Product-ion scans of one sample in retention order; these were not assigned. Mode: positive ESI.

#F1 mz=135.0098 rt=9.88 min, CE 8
105.000[12.0]
105.030[1.0]
105.072[6.3]
107.014[39.6]
107.114[2.1]
119.013[9.6]
119.032[15.7]
119.984[6.4]
135.009[100.0]

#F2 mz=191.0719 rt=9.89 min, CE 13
103.020[68.5]
105.001[17.7]
106.085[20.7]
107.014[13.5]
113.007[9.8]
114.053[12.4]
117.000[28.2]
119.015[32.8]
131.013[15.2]
132.012[8.7]
133.030[100.0]
134.027[14.8]
135.038[9.1]
141.032[8.8]
149.024[37.2]
159.044[58.3]
160.048[8.8]
162.052[12.9]

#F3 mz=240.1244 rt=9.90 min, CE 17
102.053[8.4]
102.090[100.0]
108.042[5.5]
114.054[8.0]
115.084[8.7]
121.030[6.5]
122.025[5.2]
141.102[5.2]
142.155[4.2]
155.079[5.8]
156.110[6.2]
159.049[10.0]
168.113[4.8]
182.954[4.5]
204.070[9.2]
204.102[21.6]
222.169[4.3]
240.124[57.1]

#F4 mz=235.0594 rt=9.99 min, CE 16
103.023[1.1]
109.073[6.0]
135.009[1.8]
162.989[2.9]
216.193[1.3]
217.047[7.3]
217.109[1.3]
218.065[6.6]
235.059[100.0]

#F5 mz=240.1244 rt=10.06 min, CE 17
102.053[14.2]
102.089[83.5]
103.093[7.3]
113.105[6.7]
119.088[8.2]
121.030[16.2]
141.035[6.7]
155.080[8.9]
156.111[11.8]
159.045[11.6]
160.043[7.9]
168.113[6.9]
178.085[7.0]
182.956[6.8]
204.067[16.5]
204.102[28.6]
222.167[6.7]
240.124[100.0]

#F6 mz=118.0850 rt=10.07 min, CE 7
100.024[0.7]
103.053[2.2]
118.084[100.0]

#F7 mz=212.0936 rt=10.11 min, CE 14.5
108.993[3.1]
121.030[6.3]
122.031[6.2]
123.008[16.4]
125.094[2.8]
128.112[2.6]
132.044[4.7]
134.026[13.5]
141.101[3.0]
147.044[5.2]
148.045[3.9]
152.119[5.5]
155.082[2.3]
158.062[13.1]
176.071[100.0]
177.074[9.7]
196.081[2.7]
212.092[26.9]

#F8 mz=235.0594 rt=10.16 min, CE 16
102.053[1.9]
114.053[2.5]
147.042[5.2]
162.112[4.5]
178.048[3.5]
204.031[5.8]
217.052[2.2]
217.161[5.5]
235.059[100.0]

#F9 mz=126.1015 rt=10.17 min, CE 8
111.041[0.9]
126.101[100.0]

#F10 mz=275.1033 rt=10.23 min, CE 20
101.004[9.1]
103.020[42.8]
106.083[17.4]
116.999[7.9]
127.084[8.8]
131.014[52.1]
141.034[16.4]
159.045[100.0]
160.049[7.9]
169.136[9.0]
192.959[11.0]
204.041[8.9]
204.066[72.2]
213.993[7.5]
224.139[7.1]
229.098[52.4]
257.094[48.9]
275.102[46.6]

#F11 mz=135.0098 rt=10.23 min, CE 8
104.998[10.0]
107.013[1.4]
109.051[2.2]
116.996[2.7]
119.013[10.3]
119.035[14.5]
119.998[0.8]
120.988[1.2]
135.009[100.0]

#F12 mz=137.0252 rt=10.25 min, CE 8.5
105.995[6.9]
106.988[5.7]
108.010[5.3]
108.971[1.9]
109.051[3.5]
111.090[8.9]
119.012[26.8]
119.035[34.3]
120.044[7.1]
121.026[4.5]
121.041[6.3]
121.076[3.1]
125.086[3.6]
137.025[100.0]

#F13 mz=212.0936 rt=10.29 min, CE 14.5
103.020[7.9]
108.993[11.8]
110.068[6.5]
117.035[6.3]
119.008[4.6]
121.029[11.5]
122.036[4.5]
123.008[17.1]
125.094[9.6]
142.093[6.0]
146.060[3.3]
147.043[14.3]
154.045[3.8]
158.061[6.5]
176.072[100.0]
177.073[12.6]
182.124[6.6]
212.093[52.1]

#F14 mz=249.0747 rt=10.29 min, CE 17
121.099[5.5]
136.894[4.9]
138.051[4.0]
150.987[8.7]
160.125[5.1]
166.137[4.0]
175.035[6.5]
183.951[4.2]
196.965[4.7]
206.056[5.1]
207.027[8.9]
213.048[5.7]
213.104[7.0]
223.975[31.2]
230.107[5.6]
232.097[5.1]
233.094[10.1]
249.075[100.0]

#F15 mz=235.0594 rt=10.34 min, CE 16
116.999[4.4]
156.977[1.7]
160.981[4.5]
217.050[8.3]
219.099[1.7]
235.059[100.0]

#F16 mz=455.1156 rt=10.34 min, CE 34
100.074[56.6]
100.111[34.0]
115.085[50.8]
126.102[38.1]
129.100[77.1]
155.077[59.3]
198.124[52.8]
199.154[52.9]
202.087[79.6]
235.059[81.5]
238.108[93.4]
261.053[43.0]
266.106[31.3]
281.148[72.9]
393.095[31.4]
436.252[31.9]
437.104[71.5]
455.112[100.0]

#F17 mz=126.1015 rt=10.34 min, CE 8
111.098[2.7]
126.102[100.0]

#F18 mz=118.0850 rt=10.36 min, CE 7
100.072[3.4]
100.110[1.9]
101.067[2.9]
102.036[2.5]
118.085[100.0]

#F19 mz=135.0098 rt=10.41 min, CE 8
100.016[4.2]
104.998[3.7]
107.013[3.6]
107.980[1.7]
108.082[0.5]
109.007[3.6]
119.012[1.7]
119.034[10.0]
119.983[1.6]
135.010[100.0]

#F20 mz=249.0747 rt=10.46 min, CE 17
107.046[8.0]
113.007[10.7]
113.105[7.1]
136.060[16.5]
147.038[4.5]
149.059[2.8]
152.076[13.2]
153.066[2.3]
158.942[10.7]
172.956[3.0]
186.069[7.8]
192.050[14.7]
192.110[7.5]
223.974[38.1]
231.074[6.7]
232.067[4.2]
247.184[5.5]
249.074[100.0]

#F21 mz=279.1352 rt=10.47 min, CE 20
100.073[6.0]
108.993[2.8]
121.030[3.8]
130.049[3.1]
141.100[3.6]
143.078[2.9]
143.117[2.4]
149.022[7.7]
159.111[1.9]
181.959[2.2]
182.956[4.5]
185.123[3.2]
202.088[9.5]
209.112[3.5]
238.108[4.9]
243.107[2.2]
261.123[7.9]
279.134[100.0]

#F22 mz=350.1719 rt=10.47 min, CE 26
121.030[4.3]
127.089[4.7]
135.010[13.2]
136.060[100.0]
137.064[91.5]
141.102[5.9]
143.078[4.8]
178.049[4.0]
202.086[4.1]
214.154[11.0]
238.107[5.4]
247.108[4.8]
261.122[5.1]
265.119[50.8]
266.105[15.3]
279.137[28.5]
280.138[5.2]
350.171[83.9]

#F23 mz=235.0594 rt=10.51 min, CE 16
102.089[4.3]
135.010[4.1]
217.049[3.7]
218.052[3.8]
235.058[100.0]

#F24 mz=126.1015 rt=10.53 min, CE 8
100.075[0.6]
109.040[1.8]
111.053[2.8]
126.101[100.0]

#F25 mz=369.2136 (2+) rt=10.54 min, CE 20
119.009[14.5]
120.965[13.6]
157.096[44.7]
158.042[44.5]
158.128[40.5]
202.086[22.1]
238.109[40.5]
250.092[17.5]
265.120[26.5]
266.102[74.4]
281.149[21.5]
322.176[22.9]
332.160[37.0]
350.172[100.0]
351.203[37.0]
352.205[18.7]
367.196[15.3]
369.213[41.4]

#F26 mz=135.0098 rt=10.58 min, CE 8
104.999[31.0]
116.995[0.9]
119.015[4.5]
119.034[8.2]
135.009[100.0]

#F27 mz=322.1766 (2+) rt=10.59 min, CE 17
111.090[3.3]
112.072[2.8]
113.105[3.2]
116.068[2.3]
121.029[1.9]
125.092[5.2]
126.078[2.2]
126.100[2.5]
138.102[5.3]
140.116[3.1]
155.079[2.8]
238.106[2.7]
279.136[2.2]
285.122[2.0]
291.137[2.0]
303.113[2.0]
320.161[100.0]
322.176[70.1]

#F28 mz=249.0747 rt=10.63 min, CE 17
104.104[4.9]
136.064[3.1]
147.050[5.5]
152.131[3.4]
165.130[4.3]
174.055[4.1]
184.074[6.0]
185.108[6.5]
192.997[6.5]
196.143[3.8]
196.965[4.8]
204.076[6.5]
223.977[12.2]
230.101[3.3]
231.069[5.7]
232.065[6.5]
233.095[3.5]
249.074[100.0]

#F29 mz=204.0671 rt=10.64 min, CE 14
101.001[2.8]
103.020[90.3]
104.021[4.7]
107.013[3.5]
116.015[2.7]
116.998[6.1]
119.012[4.5]
129.032[6.7]
130.026[3.2]
131.015[41.2]
141.035[17.4]
148.042[9.5]
159.045[100.0]
160.046[3.2]
176.037[3.8]
176.074[10.2]
185.139[3.5]
204.067[37.2]

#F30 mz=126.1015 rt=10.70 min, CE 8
100.074[1.9]
126.102[100.0]

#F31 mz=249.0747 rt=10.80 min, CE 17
104.104[4.5]
113.114[2.0]
122.037[2.7]
126.071[7.8]
143.077[2.7]
147.042[9.0]
175.035[3.3]
190.062[3.9]
191.066[3.9]
192.069[8.5]
207.067[2.4]
221.114[3.3]
221.171[2.0]
223.976[16.4]
229.093[3.0]
231.064[12.7]
232.071[5.8]
249.074[100.0]

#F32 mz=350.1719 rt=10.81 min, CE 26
100.076[5.6]
113.107[5.2]
135.010[5.3]
136.060[100.0]
137.063[59.8]
156.110[4.2]
202.088[14.0]
212.161[10.9]
219.013[6.8]
222.120[4.3]
238.107[5.0]
265.119[70.8]
266.108[7.8]
279.134[29.2]
280.138[6.1]
281.150[6.8]
316.166[6.9]
350.172[94.3]

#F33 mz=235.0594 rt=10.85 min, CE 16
120.063[6.2]
138.947[6.4]
175.075[2.4]
192.076[1.3]
217.042[1.2]
235.058[100.0]

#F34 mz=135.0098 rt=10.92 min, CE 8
104.023[1.1]
104.998[23.4]
105.999[4.9]
107.013[12.8]
116.996[2.0]
119.015[7.5]
119.032[16.2]
120.036[2.7]
135.010[100.0]

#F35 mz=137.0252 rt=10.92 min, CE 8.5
101.990[2.1]
106.995[5.2]
109.053[2.0]
119.014[14.0]
119.035[25.8]
120.024[2.1]
120.043[3.3]
120.992[4.2]
121.046[8.8]
121.072[1.4]
137.025[100.0]

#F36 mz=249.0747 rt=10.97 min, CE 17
104.999[7.2]
105.033[4.3]
115.037[12.2]
127.085[11.2]
153.067[5.4]
177.101[3.0]
189.031[4.0]
194.971[5.5]
207.137[3.0]
212.165[3.1]
213.065[4.1]
222.100[7.7]
223.975[36.5]
231.067[4.9]
231.100[7.4]
232.081[9.7]
239.757[3.6]
249.074[100.0]

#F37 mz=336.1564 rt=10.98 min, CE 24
100.075[7.5]
102.053[7.7]
131.014[7.2]
135.009[21.8]
138.948[7.8]
140.099[5.6]
159.044[8.8]
170.127[5.6]
194.973[6.7]
197.125[5.1]
202.087[11.7]
238.109[7.3]
247.109[7.3]
261.060[6.4]
265.119[83.6]
266.120[16.9]
321.147[6.4]
336.156[100.0]

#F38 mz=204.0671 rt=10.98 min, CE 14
101.014[5.5]
103.020[45.0]
113.003[5.5]
116.999[18.2]
121.030[4.6]
129.036[4.3]
131.015[54.3]
131.049[4.4]
132.016[5.3]
141.034[13.8]
147.046[7.8]
149.021[4.0]
159.046[100.0]
159.070[5.6]
159.109[3.6]
160.048[9.9]
185.068[4.0]
204.066[44.3]

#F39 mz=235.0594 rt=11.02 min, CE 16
112.098[2.5]
118.085[0.9]
131.020[0.9]
135.006[1.7]
158.026[1.5]
199.086[0.8]
216.119[1.7]
217.047[4.8]
235.059[100.0]

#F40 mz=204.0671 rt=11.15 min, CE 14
101.001[7.3]
103.020[97.5]
104.022[5.7]
116.999[6.4]
119.010[4.9]
129.036[7.7]
131.014[87.4]
133.010[6.0]
133.030[6.9]
141.035[15.6]
145.031[4.7]
148.040[18.2]
159.046[100.0]
160.046[13.1]
161.026[4.5]
176.071[4.8]
186.055[12.6]
204.066[57.5]

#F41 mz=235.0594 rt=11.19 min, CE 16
115.015[3.8]
132.066[1.8]
141.102[2.9]
159.043[2.0]
217.047[2.7]
218.053[0.8]
235.059[100.0]

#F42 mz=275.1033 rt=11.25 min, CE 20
101.067[11.5]
103.020[35.6]
106.084[20.1]
131.014[72.3]
139.057[9.3]
148.040[9.7]
157.095[9.4]
159.045[80.5]
159.074[14.8]
160.048[18.8]
176.074[10.1]
204.067[100.0]
229.097[33.7]
230.080[10.6]
235.161[9.5]
256.260[9.4]
257.091[32.9]
275.103[83.1]

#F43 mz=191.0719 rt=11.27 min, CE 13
101.007[10.5]
103.020[99.1]
105.016[10.4]
108.994[12.8]
113.004[14.9]
114.053[10.7]
115.019[27.7]
119.015[61.8]
130.047[10.7]
131.015[34.8]
133.030[100.0]
133.966[12.2]
135.006[14.5]
149.022[27.0]
159.045[40.2]
160.046[10.5]
175.068[10.4]
191.071[37.6]

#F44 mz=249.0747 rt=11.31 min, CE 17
108.042[5.8]
109.037[8.9]
111.092[13.2]
113.103[13.4]
127.083[7.3]
128.115[8.4]
134.025[5.7]
135.054[4.3]
137.057[5.6]
147.046[8.0]
149.119[4.8]
179.048[4.9]
187.144[8.6]
204.066[5.3]
223.975[11.5]
231.063[23.1]
233.090[17.6]
249.074[100.0]

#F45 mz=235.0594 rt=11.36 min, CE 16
103.019[8.4]
137.082[1.7]
216.087[5.3]
216.118[1.3]
217.047[11.9]
217.155[5.9]
235.059[100.0]

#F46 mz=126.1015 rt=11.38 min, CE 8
108.043[2.7]
126.102[100.0]

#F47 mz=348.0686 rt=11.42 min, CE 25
136.061[100.0]
136.104[1.2]
137.064[3.8]

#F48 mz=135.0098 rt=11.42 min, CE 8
103.019[2.0]
104.004[2.8]
104.999[13.9]
106.004[1.7]
107.013[3.0]
109.051[2.1]
117.001[2.8]
119.015[2.6]
119.032[13.9]
120.028[1.7]
135.010[100.0]

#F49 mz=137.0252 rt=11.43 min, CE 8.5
109.019[1.6]
109.050[1.2]
110.035[5.3]
119.016[11.5]
119.034[8.1]
120.011[10.7]
121.041[10.6]
121.997[5.2]
137.025[100.0]

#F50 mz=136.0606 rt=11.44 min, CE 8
104.999[12.2]
105.999[3.1]
107.017[5.2]
110.032[3.9]
117.029[1.7]
117.996[1.1]
118.026[0.5]
119.001[1.7]
119.016[7.4]
119.036[18.7]
120.041[2.3]
120.995[0.6]
121.038[1.4]
121.964[3.3]
136.061[100.0]

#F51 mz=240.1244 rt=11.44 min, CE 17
102.050[11.0]
102.090[100.0]
119.015[4.1]
125.094[5.8]
129.036[4.9]
134.057[5.9]
135.011[6.3]
142.156[4.1]
148.041[4.6]
155.079[7.0]
163.024[4.1]
172.141[4.0]
180.028[4.5]
182.124[7.8]
204.066[12.8]
204.102[31.6]
205.107[7.6]
240.124[47.4]

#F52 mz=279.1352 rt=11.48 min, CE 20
108.996[1.6]
115.086[1.7]
121.030[4.3]
125.104[2.6]
135.009[9.0]
143.115[4.7]
147.089[2.5]
148.991[2.3]
149.022[4.9]
167.137[1.7]
178.918[1.7]
202.087[13.3]
217.129[1.8]
238.107[2.5]
243.116[2.9]
261.126[3.0]
262.122[2.0]
279.135[100.0]

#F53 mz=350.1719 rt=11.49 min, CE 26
100.074[3.7]
121.030[7.4]
135.009[7.0]
136.060[100.0]
137.062[76.9]
138.067[6.8]
141.102[6.4]
159.048[4.6]
212.161[5.4]
238.106[4.9]
247.109[5.1]
261.124[3.8]
265.120[43.2]
266.102[4.9]
266.119[5.8]
279.134[20.4]
314.151[3.5]
350.172[73.6]

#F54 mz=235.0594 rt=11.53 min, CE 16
156.048[1.3]
156.964[1.0]
192.066[1.9]
217.049[10.0]
235.058[100.0]

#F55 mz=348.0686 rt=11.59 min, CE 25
136.033[1.1]
136.061[100.0]
137.064[2.8]

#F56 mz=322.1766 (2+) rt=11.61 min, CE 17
121.030[5.0]
124.084[2.0]
125.093[12.3]
126.077[3.0]
126.102[4.6]
127.086[4.1]
135.010[1.9]
138.100[4.7]
140.118[2.9]
185.127[3.0]
197.146[2.3]
202.086[2.3]
236.092[2.2]
238.107[4.0]
279.135[7.0]
291.137[2.1]
320.161[100.0]
322.176[60.0]

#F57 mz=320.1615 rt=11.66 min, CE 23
111.090[2.8]
113.106[2.1]
115.083[2.4]
125.094[19.7]
126.077[3.1]
127.084[4.3]
135.008[3.2]
138.102[8.1]
140.118[2.6]
141.099[2.5]
160.041[2.3]
182.127[2.3]
202.087[3.4]
218.080[3.0]
220.970[2.2]
284.138[2.6]
302.142[2.8]
320.161[100.0]

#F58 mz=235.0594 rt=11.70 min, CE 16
109.073[2.2]
140.967[5.6]
146.084[2.5]
160.046[3.5]
217.047[2.2]
235.058[100.0]

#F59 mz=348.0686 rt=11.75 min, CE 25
136.061[100.0]
136.105[1.2]
137.062[1.6]

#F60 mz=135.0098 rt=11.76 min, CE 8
104.998[14.1]
106.980[3.3]
107.013[7.6]
119.037[6.4]
135.010[100.0]

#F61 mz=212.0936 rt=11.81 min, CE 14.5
104.994[3.9]
109.098[4.0]
121.032[28.3]
123.010[19.1]
132.044[4.3]
135.010[4.2]
142.097[3.8]
147.046[6.9]
152.029[6.3]
158.061[3.8]
159.047[9.7]
170.049[3.8]
176.071[100.0]
177.074[11.3]
178.074[6.6]
194.082[4.6]
195.054[4.9]
212.093[47.0]

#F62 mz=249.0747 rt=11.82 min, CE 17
109.076[6.3]
111.092[4.3]
113.107[4.4]
121.062[5.1]
129.103[8.7]
133.075[6.2]
136.006[5.2]
141.068[3.5]
158.972[4.9]
177.050[4.4]
185.069[7.4]
196.963[5.3]
204.994[5.8]
223.974[29.1]
230.159[4.1]
231.063[6.4]
233.095[6.6]
249.075[100.0]

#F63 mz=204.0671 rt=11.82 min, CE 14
101.004[10.3]
101.014[6.2]
103.020[84.2]
104.020[10.8]
116.014[5.8]
116.999[7.0]
121.028[6.5]
123.080[4.5]
130.031[10.5]
131.015[59.7]
141.035[22.0]
147.046[12.9]
148.046[8.4]
158.061[7.3]
159.046[100.0]
160.047[27.8]
186.055[9.3]
204.067[63.7]

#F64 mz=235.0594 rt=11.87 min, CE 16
104.108[3.5]
104.121[0.8]
139.089[1.1]
154.132[2.2]
158.126[3.2]
159.047[2.4]
194.048[2.0]
217.048[13.3]
235.059[100.0]

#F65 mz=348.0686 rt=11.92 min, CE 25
136.061[100.0]
137.063[4.9]

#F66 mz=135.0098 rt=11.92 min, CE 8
104.998[18.4]
107.013[19.8]
108.020[1.7]
109.047[1.6]
116.999[1.4]
119.034[15.4]
119.986[1.7]
135.010[100.0]

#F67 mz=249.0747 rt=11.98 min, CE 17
112.109[4.8]
118.079[4.7]
122.070[4.3]
124.039[8.0]
127.034[9.6]
131.013[3.9]
135.006[3.6]
138.094[8.1]
153.062[4.3]
155.085[9.8]
182.161[5.9]
196.963[9.2]
203.092[6.3]
208.030[4.9]
213.069[3.9]
223.976[23.7]
231.059[6.2]
249.074[100.0]

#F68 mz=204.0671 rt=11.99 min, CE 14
101.001[7.5]
103.020[100.0]
104.999[7.9]
113.003[7.4]
116.014[9.2]
116.999[17.5]
117.036[8.9]
130.027[7.0]
131.015[71.7]
131.050[7.5]
134.085[5.6]
141.035[28.3]
147.044[9.7]
148.041[10.9]
158.060[6.6]
159.045[94.8]
160.047[17.0]
204.067[45.0]

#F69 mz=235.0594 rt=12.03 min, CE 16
111.092[5.1]
123.092[3.4]
131.014[12.4]
131.040[1.9]
143.079[2.8]
158.025[1.2]
177.008[5.4]
217.047[3.0]
235.059[100.0]

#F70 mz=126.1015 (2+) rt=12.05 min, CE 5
101.004[2.6]
103.571[2.9]
126.102[100.0]
128.054[0.6]
128.115[1.7]

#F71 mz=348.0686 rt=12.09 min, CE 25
136.061[100.0]
136.124[1.1]
137.062[3.6]

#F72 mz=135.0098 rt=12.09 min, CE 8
104.998[4.9]
105.999[2.1]
107.014[4.0]
119.015[4.3]
119.034[7.1]
135.009[100.0]

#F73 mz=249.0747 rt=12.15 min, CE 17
111.058[9.7]
111.089[4.5]
119.012[6.6]
121.074[4.7]
127.085[7.3]
129.067[9.5]
136.014[1.3]
165.067[3.8]
174.980[10.9]
176.967[2.9]
196.961[5.3]
203.082[7.9]
221.139[5.1]
223.974[35.6]
231.069[4.4]
232.088[10.9]
233.095[9.3]
249.073[100.0]

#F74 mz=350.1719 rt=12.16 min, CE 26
100.074[4.2]
127.085[3.1]
135.008[4.5]
136.060[100.0]
137.063[64.8]
138.069[3.0]
139.086[3.0]
159.047[3.4]
219.012[4.2]
238.108[6.0]
261.126[3.6]
265.119[40.6]
266.102[4.6]
266.117[5.0]
279.133[15.2]
281.149[4.6]
332.161[3.8]
350.171[72.2]

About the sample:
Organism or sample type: Homo sapiens
Instrument: Agilent 6550 QTOF
Run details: material: follicular fluid; method: HILIC positive mode; sample source: Follicular fluid; fertility status: Control
Dataset: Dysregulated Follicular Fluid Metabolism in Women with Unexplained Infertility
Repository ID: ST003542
